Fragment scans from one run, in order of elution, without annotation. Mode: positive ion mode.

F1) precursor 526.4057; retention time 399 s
512.416:6; 511.409:7; 510.405:44; 509.402:100; 507.375:5; 505.802:6; 465.380:5; 421.343:7; 378.749:4; 328.202:9; 327.199:50; 315.285:15; 272.264:4; 271.261:16; 265.163:4; 239.146:5; 221.133:15; 178.111:5; 177.110:21; 134.086:4; 133.083:27; 105.068:5

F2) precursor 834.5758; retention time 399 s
819.596:15; 818.590:45; 817.582:100; 751.394:14; 739.506:29; 738.503:20; 737.497:82; 733.562:12; 719.488:15; 712.310:10; 660.752:10; 616.233:10; 381.260:11; 354.237:13; 315.285:13; 281.067:10; 271.262:15; 265.158:14; 221.136:9; 183.112:11; 177.110:15; 133.084:36

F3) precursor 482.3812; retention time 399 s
467.380:7; 466.380:25; 465.376:100; 461.270:3; 450.288:3; 381.202:2; 315.289:4; 309.185:3; 285.179:3; 284.177:5; 283.173:41; 276.152:2; 272.259:2; 271.261:4; 240.117:2; 239.144:3; 221.138:6; 199.128:2; 177.110:17; 134.089:2; 133.083:13; 127.145:5

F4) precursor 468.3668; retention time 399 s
466.385:7; 453.352:6; 452.361:22; 451.360:100; 407.334:10; 381.255:11; 362.718:10; 362.219:8; 311.195:7; 301.277:13; 284.176:11; 283.172:50; 265.165:8; 258.250:7; 257.246:9; 239.148:6; 221.137:18; 199.120:8; 195.122:8; 177.110:28; 133.084:25; 111.115:7

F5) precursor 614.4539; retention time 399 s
599.461:9; 598.458:34; 597.454:100; 593.841:7; 416.252:10; 415.252:23; 397.227:6; 375.248:5; 353.222:6; 337.105:10; 315.286:16; 283.174:6; 271.263:5; 265.161:5; 233.092:5; 221.137:13; 178.108:5; 177.110:12; 133.083:20; 117.089:5; 111.069:5; 105.031:7

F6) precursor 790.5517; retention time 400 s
777.405:13; 775.558:15; 774.562:63; 773.559:100; 729.524:16; 694.473:20; 693.472:36; 591.353:21; 577.299:17; 441.273:11; 397.244:10; 389.237:10; 359.313:10; 315.285:23; 309.190:16; 273.167:15; 265.160:15; 221.137:20; 219.121:11; 177.108:17; 177.090:33; 133.084:40

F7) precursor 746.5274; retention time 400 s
732.562:12; 731.544:13; 730.535:39; 729.534:100; 649.445:16; 547.334:8; 407.194:6; 390.242:13; 389.238:23; 381.265:7; 353.212:13; 315.283:6; 310.196:8; 309.188:10; 271.261:10; 267.172:6; 265.165:18; 249.081:29; 221.131:25; 185.113:9; 177.109:16; 133.084:19

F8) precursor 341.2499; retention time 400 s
326.082:4; 321.275:4; 320.676:5; 307.262:4; 303.274:5; 267.011:4; 223.162:4; 220.134:5; 217.033:4; 206.125:10; 205.119:24; 192.131:4; 164.075:12; 163.073:100; 161.094:31; 146.105:4; 145.057:4; 131.084:4; 118.073:8; 106.033:7; 105.031:36; 100.988:4

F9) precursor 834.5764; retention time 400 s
818.591:32; 817.580:100; 739.506:14; 738.503:33; 737.502:96; 736.296:14; 635.384:22; 401.248:15; 399.307:13; 381.259:14; 343.192:15; 315.289:13; 271.262:13; 265.159:20; 249.109:14; 243.099:13; 221.135:21; 179.128:13; 177.105:46; 133.084:30; 118.091:14; 117.087:14

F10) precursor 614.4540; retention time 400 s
612.334:6; 599.458:7; 598.459:47; 597.454:100; 573.409:8; 465.374:6; 417.181:6; 415.252:16; 397.230:6; 381.264:7; 316.291:9; 315.287:12; 232.004:5; 221.139:14; 183.211:11; 179.123:8; 177.106:14; 162.116:6; 141.109:9; 133.083:36; 127.147:6; 94.947:5

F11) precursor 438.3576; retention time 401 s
423.351:8; 422.352:36; 421.351:100; 418.251:5; 406.262:8; 340.214:8; 315.297:6; 271.262:8; 257.095:5; 240.146:7; 239.146:84; 238.079:5; 234.926:5; 221.106:5; 199.120:5; 188.096:6; 183.207:7; 177.112:13; 155.095:5; 142.075:5; 133.083:19; 78.968:5

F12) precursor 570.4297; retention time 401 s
556.441:4; 555.426:8; 554.432:25; 553.429:100; 509.400:3; 373.235:4; 372.233:8; 371.224:22; 359.314:4; 353.210:3; 327.202:6; 315.291:8; 309.190:4; 283.176:4; 271.260:4; 265.164:6; 227.234:6; 221.135:15; 183.207:4; 177.109:12; 133.083:6; 113.129:5

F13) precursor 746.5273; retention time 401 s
732.546:6; 731.544:12; 730.537:23; 729.531:100; 649.455:5; 548.323:5; 547.327:18; 465.379:7; 423.353:5; 398.244:6; 390.252:6; 389.239:11; 353.212:9; 315.287:7; 265.165:6; 221.137:14; 185.116:5; 183.211:11; 177.112:14; 133.085:31; 131.070:8; 111.115:7

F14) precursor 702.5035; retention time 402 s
687.513:15; 686.511:60; 685.508:100; 577.290:9; 503.303:27; 459.277:9; 421.351:8; 397.249:8; 381.258:11; 354.219:7; 353.214:9; 346.205:20; 345.199:46; 316.293:9; 315.287:22; 271.261:14; 265.164:19; 227.234:8; 221.137:21; 183.208:12; 177.110:27; 133.084:21

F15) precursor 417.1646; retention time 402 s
385.112:28; 379.101:12; 361.088:22; 347.147:10; 329.122:12; 293.087:10; 275.077:100; 273.167:17; 259.083:16; 258.068:10; 257.066:45; 239.056:17; 185.011:12; 178.093:14; 177.089:69; 147.032:11; 141.024:15; 129.021:17; 123.042:12; 111.043:18; 105.031:60; 101.056:9

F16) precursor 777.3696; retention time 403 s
707.476:11; 499.228:9; 417.690:9; 417.180:16; 416.663:10; 402.213:9; 384.244:9; 378.197:24; 377.193:55; 355.245:8; 354.174:8; 256.173:9; 255.155:11; 183.102:9; 177.089:100; 165.088:9; 137.098:10; 129.050:12; 121.064:9; 111.044:42; 105.032:57; 101.059:13

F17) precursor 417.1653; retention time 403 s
415.276:20; 386.119:26; 385.114:16; 379.106:21; 361.089:15; 347.140:14; 276.084:16; 275.077:100; 258.069:25; 257.069:77; 241.071:12; 239.055:17; 221.027:12; 201.112:14; 185.007:15; 178.089:15; 177.090:78; 147.028:13; 111.042:29; 106.034:18; 105.032:89; 101.060:23

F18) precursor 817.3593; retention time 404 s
814.444:30; 813.446:33; 695.360:28; 641.309:12; 578.301:12; 577.292:12; 545.237:32; 495.252:36; 441.205:37; 423.201:14; 417.183:26; 401.214:18; 377.194:21; 295.149:13; 273.169:33; 201.110:27; 178.092:25; 177.089:100; 129.052:16; 111.042:34; 105.032:42; 101.059:17

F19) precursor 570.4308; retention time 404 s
555.432:7; 554.432:34; 553.429:100; 509.401:4; 372.229:7; 371.226:37; 327.200:3; 315.288:7; 309.186:3; 271.260:6; 265.162:7; 239.145:2; 221.136:11; 184.213:2; 183.209:4; 178.116:2; 177.109:8; 161.113:3; 134.090:2; 133.085:13; 131.068:2

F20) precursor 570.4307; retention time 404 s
555.434:6; 554.431:30; 553.430:100; 509.401:4; 465.376:3; 372.228:9; 371.226:43; 353.214:4; 327.200:5; 315.287:10; 309.191:5; 271.261:12; 265.162:7; 239.146:3; 227.236:3; 221.136:6; 184.213:3; 183.208:9; 178.114:2; 177.110:18; 133.084:17; 127.146:2

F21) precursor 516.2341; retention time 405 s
499.366:4; 499.224:5; 421.747:4; 417.743:4; 378.192:9; 377.193:10; 375.198:3; 360.069:4; 330.253:3; 321.100:5; 295.688:3; 254.133:4; 245.162:3; 205.094:4; 193.022:3; 178.092:14; 177.089:100; 144.082:4; 135.082:4; 133.088:3; 123.040:8; 105.031:22

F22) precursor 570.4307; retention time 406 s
567.350:3; 555.433:7; 554.433:30; 553.429:100; 509.404:5; 372.228:6; 371.226:35; 353.212:5; 327.195:5; 315.287:9; 310.197:2; 309.185:4; 272.261:3; 271.260:6; 265.161:5; 227.235:3; 222.138:3; 221.136:6; 183.207:4; 177.110:16; 134.088:3; 133.084:14

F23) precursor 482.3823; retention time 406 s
467.382:4; 466.379:24; 465.377:100; 377.324:2; 315.285:6; 284.177:7; 283.173:68; 271.260:5; 265.164:3; 239.148:3; 227.235:2; 221.136:4; 195.121:3; 183.209:3; 177.109:12; 133.084:16; 127.147:2

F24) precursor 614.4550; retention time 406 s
599.460:11; 598.463:53; 597.458:100; 416.254:5; 415.252:37; 397.237:6; 377.196:5; 353.217:8; 315.287:14; 309.188:8; 272.267:5; 271.261:14; 265.164:11; 227.234:6; 222.137:5; 221.138:15; 183.208:14; 177.109:19; 177.089:8; 134.084:5; 133.083:19; 105.031:5

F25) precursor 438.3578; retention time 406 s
423.354:6; 422.353:18; 421.350:78; 271.262:4; 241.151:3; 240.150:11; 239.147:100; 227.103:2; 221.137:3; 195.120:5; 183.208:4; 178.117:3; 177.111:8; 151.095:4; 133.084:19; 113.134:4

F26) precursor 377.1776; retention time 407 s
256.161:2; 255.191:2; 255.157:13; 201.110:8; 195.121:18; 195.099:4; 184.102:2; 183.101:15; 178.092:13; 177.090:100; 133.084:4; 129.052:5; 123.041:4; 111.043:12; 106.034:5; 105.032:43

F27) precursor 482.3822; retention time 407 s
467.382:9; 466.379:26; 465.376:100; 315.287:4; 284.177:7; 283.172:48; 272.262:2; 271.260:6; 265.162:3; 239.145:4; 227.234:2; 221.137:5; 195.119:3; 183.206:3; 177.109:17; 133.084:8

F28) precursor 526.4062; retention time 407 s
524.220:28; 523.218:79; 511.412:8; 510.405:35; 509.403:100; 397.077:7; 379.068:6; 377.198:8; 328.203:13; 327.200:52; 315.287:8; 309.191:4; 283.169:4; 279.075:4; 265.163:5; 239.149:5; 221.139:5; 183.207:8; 177.111:10; 177.088:12; 133.084:21; 105.032:9

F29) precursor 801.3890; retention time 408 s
601.315:8; 552.264:7; 550.785:9; 422.068:20; 402.219:16; 401.214:40; 377.186:7; 271.238:7; 257.070:7; 255.153:20; 221.089:7; 202.113:8; 201.110:100; 183.101:26; 177.088:17; 166.091:7; 158.997:7; 129.054:14; 111.042:46; 107.083:7; 105.031:7; 101.061:11

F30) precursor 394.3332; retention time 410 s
379.338:6; 378.326:18; 377.323:100; 333.299:2; 308.141:2; 273.173:2; 271.258:5; 227.232:3; 201.113:2; 197.125:4; 196.124:9; 195.121:99; 184.217:2; 183.210:4; 177.110:16; 177.087:4; 151.098:5; 149.023:3; 145.098:3; 139.144:2; 133.085:23; 120.087:2

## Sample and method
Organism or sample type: Homo sapiens
MS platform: maXis
Study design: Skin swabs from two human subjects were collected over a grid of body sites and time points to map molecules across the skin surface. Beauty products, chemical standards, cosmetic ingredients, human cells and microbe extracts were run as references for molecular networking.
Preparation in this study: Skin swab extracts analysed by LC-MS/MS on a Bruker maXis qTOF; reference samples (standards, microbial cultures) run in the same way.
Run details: material: skin swab
Data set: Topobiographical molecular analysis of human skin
